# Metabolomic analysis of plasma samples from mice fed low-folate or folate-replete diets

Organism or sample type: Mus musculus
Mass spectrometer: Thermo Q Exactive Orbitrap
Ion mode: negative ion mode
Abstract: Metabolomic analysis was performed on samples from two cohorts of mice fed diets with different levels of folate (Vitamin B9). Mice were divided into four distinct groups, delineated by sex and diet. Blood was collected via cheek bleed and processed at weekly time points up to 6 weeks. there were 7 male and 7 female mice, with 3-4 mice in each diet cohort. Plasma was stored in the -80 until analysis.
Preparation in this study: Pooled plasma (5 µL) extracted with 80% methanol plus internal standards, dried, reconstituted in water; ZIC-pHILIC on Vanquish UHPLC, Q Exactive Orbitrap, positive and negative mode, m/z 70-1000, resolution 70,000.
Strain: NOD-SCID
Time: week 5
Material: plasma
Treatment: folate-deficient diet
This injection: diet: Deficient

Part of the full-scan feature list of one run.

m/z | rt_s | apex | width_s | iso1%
270.077 | 562 | 8.4e4 | 9 | -
492.120 | 562 | 7.7e4 | 12 | -
607.108 | 562 | 5.7e4 | 16 | -
206.011 | 562 | 5.6e4 | 10 | -
203.057 | 562 | 4.9e4 | 42 | -
167.108 | 562 | 4.7e4 | 53 | -
284.268 | 562 | 4.2e4 | 62 | -
455.030 | 562 | 4.2e4 | 7 | -
417.061 | 563 | 9.4e4 | 8 | -
485.026 | 563 | 6.6e4 | 13 | -
434.125 | 563 | 6.4e4 | 9 | -
292.046 | 563 | 5.2e4 | 9 | -
316.035 | 563 | 5.0e4 | 13 | -
398.004 | 563 | 5.0e4 | 14 | -
299.025 | 563 | 3.3e4 | 16 | -
81.953 | 563 | 3.2e4 | 13 | -
111.020 | 563 | 3.1e4 | 28 | -
763.566 | 563 | 3.1e4 | 13 | -
149.010 | 563 | 3.0e4 | 21 | -
96.009 | 563 | 2.8e4 | 8 | -
123.971 | 564 | 2.3e5 | 13 | -
272.008 | 564 | 1.1e5 | 19 | -
487.178 | 564 | 1.1e5 | 12 | -
585.127 | 564 | 8.4e4 | 14 | -
273.008 | 564 | 4.8e4 | 22 | -
537.007 | 564 | 4.4e4 | 10 | -
187.098 | 564 | 3.2e4 | 72 | -
213.077 | 564 | 3.0e4 | 86 | -
212.835 | 565 | 2.4e5 | 107 | -
486.023 | 565 | 2.1e5 | 15 | 23
396.007 | 565 | 2.0e5 | 15 | -
337.091 | 565 | 4.0e4 | 27 | -
480.924 | 565 | 3.9e4 | 10 | -
125.005 | 566 | 2.8e5 | 16 | -
624.069 | 566 | 2.6e5 | 9 | -
771.069 | 566 | 1.7e5 | 12 | 25
749.087 | 566 | 1.7e5 | 9 | 28
408.045 | 566 | 9.1e4 | 13 | -
874.102 | 566 | 8.9e4 | 8 | -
114.902 | 566 | 5.9e4 | 50 | -
221.183 | 566 | 4.1e4 | 21 | -
876.098 | 566 | 3.6e4 | 8 | -
815.028 | 566 | 3.4e4 | 13 | -
466.107 | 566 | 2.9e4 | 7 | -
409.100 | 566 | 2.9e4 | 9 | -
177.092 | 566 | 2.9e4 | 29 | -
100.041 | 566 | 2.9e4 | 46 | -
286.978 | 568 | 2.1e5 | 20 | -
646.052 | 568 | 1.6e5 | 9 | -
793.049 | 568 | 1.1e5 | 12 | -
411.984 | 568 | 8.3e4 | 12 | -
374.038 | 568 | 7.4e4 | 9 | -
626.065 | 568 | 5.8e4 | 8 | -
461.158 | 568 | 5.7e4 | 12 | -
311.110 | 568 | 5.3e4 | 12 | -
558.987 | 568 | 5.2e4 | 9 | -
648.047 | 568 | 4.0e4 | 10 | -
128.008 | 568 | 3.7e4 | 10 | -
95.025 | 568 | 3.7e4 | 13 | -
214.833 | 569 | 3.1e5 | 85 | -
173.046 | 569 | 1.8e5 | 33 | -
218.067 | 569 | 1.6e5 | 13 | -
123.969 | 569 | 1.5e5 | 5 | -
216.831 | 569 | 1.4e5 | 54 | -
896.083 | 569 | 1.0e5 | 9 | -
396.020 | 569 | 8.6e4 | 12 | -
668.032 | 569 | 8.3e4 | 7 | -
115.004 | 569 | 8.3e4 | 13 | -
124.015 | 569 | 7.2e4 | 14 | -
431.092 | 569 | 4.2e4 | 12 | -
396.167 | 569 | 3.6e4 | 36 | -
377.003 | 569 | 3.1e4 | 12 | -
94.993 | 569 | 3.0e4 | 86 | -
857.140 | 569 | 2.8e4 | 9 | -
113.036 | 570 | 1.8e5 | 14 | -
543.018 | 570 | 1.7e5 | 15 | -
918.062 | 570 | 5.9e4 | 9 | -
185.082 | 570 | 4.7e4 | 14 | -
215.093 | 570 | 4.6e4 | 40 | -
625.072 | 570 | 4.2e4 | 7 | -
419.997 | 570 | 3.4e4 | 14 | -
106.981 | 570 | 3.3e4 | 9 | -
185.046 | 570 | 3.0e4 | 26 | -
169.124 | 570 | 2.9e4 | 25 | -
273.000 | 571 | 2.5e5 | 19 | -
401.947 | 571 | 1.8e5 | 14 | 32
479.924 | 571 | 1.6e5 | 13 | -
239.141 | 571 | 1.2e5 | 98 | -
299.970 | 571 | 1.0e5 | 21 | -
257.078 | 571 | 1.0e5 | 10 | -
377.086 | 571 | 9.7e4 | 16 | -
298.972 | 571 | 9.3e4 | 23 | -
357.940 | 571 | 6.9e4 | 19 | -
245.013 | 571 | 5.0e4 | 8 | -
391.104 | 571 | 5.0e4 | 12 | -
124.020 | 571 | 4.8e4 | 22 | -
400.951 | 571 | 4.7e4 | 14 | -
125.013 | 571 | 4.6e4 | 13 | -
183.103 | 571 | 3.9e4 | 26 | -
379.083 | 571 | 3.6e4 | 16 | -
545.012 | 571 | 2.7e4 | 6 | -
418.001 | 572 | 3.0e5 | 17 | -
564.999 | 572 | 1.1e5 | 16 | -
115.004 | 572 | 9.1e4 | 7 | -
266.088 | 572 | 7.2e4 | 11 | -
310.997 | 572 | 7.0e4 | 11 | -
293.082 | 572 | 5.7e4 | 11 | -
433.975 | 572 | 5.7e4 | 15 | -
243.018 | 572 | 5.2e4 | 11 | -
478.928 | 572 | 4.2e4 | 14 | -
404.105 | 572 | 3.2e4 | 20 | -
894.591 | 572 | 2.8e4 | 90 | -
164.000 | 573 | 1.7e5 | 20 | -
419.958 | 573 | 1.0e5 | 15 | -
376.969 | 573 | 3.9e4 | 8 | -
580.973 | 573 | 3.6e4 | 6 | -
304.980 | 573 | 3.6e4 | 13 | -
181.998 | 573 | 3.4e4 | 12 | -
548.943 | 573 | 3.1e4 | 9 | -
822.581 | 573 | 2.8e4 | 59 | -
278.043 | 575 | 9.8e4 | 16 | -
170.834 | 575 | 5.8e4 | 18 | -
289.002 | 575 | 5.4e4 | 14 | -
193.036 | 575 | 5.2e4 | 24 | -
218.011 | 575 | 4.9e4 | 27 | -
319.955 | 575 | 3.7e4 | 13 | -
163.988 | 575 | 3.6e4 | 11 | -
218.811 | 575 | 3.6e4 | 11 | -
403.944 | 575 | 2.9e4 | 8 | -
305.012 | 575 | 2.9e4 | 20 | -
457.994 | 575 | 2.8e4 | 7 | -
243.088 | 575 | 2.7e4 | 70 | -
220.808 | 576 | 3.6e4 | 9 | -
277.145 | 576 | 3.6e4 | 86 | -
213.186 | 576 | 3.2e4 | 28 | -
350.115 | 576 | 3.0e4 | 8 | -
216.810 | 576 | 2.7e4 | 6 | -
172.831 | 576 | 2.7e4 | 9 | -
222.044 | 577 | 1.3e5 | 9 | -
453.928 | 577 | 1.2e5 | 16 | 21
313.052 | 577 | 8.3e4 | 15 | -
202.120 | 577 | 5.2e4 | 14 | -
152.972 | 577 | 3.6e4 | 15 | -
267.073 | 577 | 3.3e4 | 15 | -
405.919 | 577 | 2.9e4 | 16 | -
99.045 | 578 | 6.0e4 | 21 | -
269.965 | 578 | 4.9e4 | 13 | -
127.040 | 578 | 4.1e4 | 49 | -
126.056 | 578 | 2.7e4 | 121 | -
225.100 | 579 | 2.9e5 | 11 | 11
896.910 | 579 | 2.1e5 | 20 | -
238.109 | 579 | 1.3e5 | 100 | -
165.092 | 579 | 6.7e4 | 91 | -
288.909 | 579 | 5.0e4 | 20 | -
298.990 | 579 | 3.9e4 | 16 | -
321.131 | 579 | 3.6e4 | 19 | -
118.981 | 579 | 2.7e4 | 7 | -
144.067 | 580 | 8.1e4 | 12 | -
170.046 | 580 | 6.9e4 | 14 | -
265.020 | 580 | 5.9e4 | 13 | -
301.059 | 580 | 3.9e4 | 14 | -
174.963 | 580 | 3.7e4 | 17 | -
180.959 | 580 | 3.6e4 | 13 | -
866.561 | 580 | 3.5e4 | 13 | -
320.896 | 580 | 2.7e4 | 7 | -
208.935 | 582 | 2.4e5 | 22 | -
286.912 | 582 | 1.0e5 | 19 | -
166.029 | 582 | 6.7e4 | 9 | -
86.025 | 582 | 4.1e4 | 21 | -
217.083 | 583 | 3.2e5 | 11 | 10
897.912 | 583 | 9.7e4 | 22 | -
239.065 | 583 | 6.3e4 | 8 | -
243.063 | 583 | 6.1e4 | 12 | -
261.073 | 583 | 5.8e4 | 11 | -
597.936 | 583 | 3.8e4 | 21 | -
228.932 | 583 | 3.2e4 | 13 | -
114.020 | 584 | 3.0e5 | 14 | -
251.032 | 584 | 2.4e5 | 9 | -
897.411 | 584 | 2.2e5 | 19 | -
204.052 | 584 | 7.8e4 | 11 | -
162.960 | 584 | 6.5e4 | 15 | -
199.073 | 584 | 5.2e4 | 11 | -
433.057 | 584 | 4.0e4 | 12 | -
280.903 | 584 | 3.6e4 | 17 | -
204.914 | 584 | 2.9e4 | 18 | -
281.087 | 584 | 2.9e4 | 7 | -
272.087 | 585 | 1.0e5 | 9 | -
210.932 | 585 | 9.9e4 | 21 | -
255.039 | 585 | 4.0e4 | 8 | -
253.218 | 585 | 3.0e4 | 111 | -
235.067 | 586 | 1.4e5 | 8 | -
308.043 | 586 | 9.0e4 | 9 | -
279.000 | 586 | 8.4e4 | 8 | -
234.922 | 586 | 8.0e4 | 13 | -
161.057 | 586 | 5.0e4 | 14 | -
182.013 | 586 | 4.7e4 | 7 | -
166.011 | 586 | 4.2e4 | 11 | -
134.047 | 586 | 3.3e4 | 6 | -
315.124 | 586 | 3.3e4 | 8 | -
159.993 | 586 | 3.2e4 | 9 | -
